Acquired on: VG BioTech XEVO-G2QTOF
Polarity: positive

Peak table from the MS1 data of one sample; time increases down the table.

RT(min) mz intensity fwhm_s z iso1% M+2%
2.14 182.982 1.8e2 1 - - -
2.15 154.991 1.8e2 2 - - -
2.15 184.985 1.4e2 2 - - -
2.15 96.960 1.1e2 4 - - -
2.16 182.990 1.8e2 3 - - -
2.16 355.109 1.3e2 1 - - -
2.16 127.072 1.2e2 3 - - -
2.16 139.039 1.7e2 3 - - -
2.16 169.979 2.5e2 3 - - -
2.16 153.139 1.2e2 3 - - -
2.19 113.060 1.4e2 5 - - -
2.20 159.961 1.5e2 1 - - -
2.20 199.992 1.3e2 4 - - -
2.20 252.140 2.5e2 1 - - -
2.20 193.072 2.0e2 4 - - -
2.20 139.035 1.3e2 2 - - -
2.21 193.066 2.4e2 2 - - -
2.21 106.067 1.2e2 2 - - -
2.21 206.049 1.6e2 2 - - -
2.21 166.089 1.6e2 1 - - -
2.22 411.072 1.3e2 2 - - -
2.22 206.047 2.4e2 2 - - -
2.22 286.129 2.2e2 4 - - -
2.22 153.128 1.3e2 2 - - -
2.22 130.084 1.3e2 2 - - -
2.22 129.020 1.1e2 4 - - -
2.23 247.126 3.5e2 3 - - -
2.23 98.983 1.9e2 3 - - -
2.23 158.003 1.7e2 1 - - -
2.23 138.054 1.2e2 2 - - -
2.24 163.039 3.6e2 3 - - -
2.26 128.953 2.6e2 3 - - -
2.26 355.112 1.2e2 2 - - -
2.26 512.231 1.5e2 2 - - -
2.26 167.069 1.2e2 4 - - -
2.27 190.085 3.2e2 4 - - -
2.27 107.051 2.3e2 3 - - -
2.30 543.228 2.6e2 3 - - -
2.30 307.078 1.3e2 5 - - -
2.34 415.105 3.6e2 5 - - -
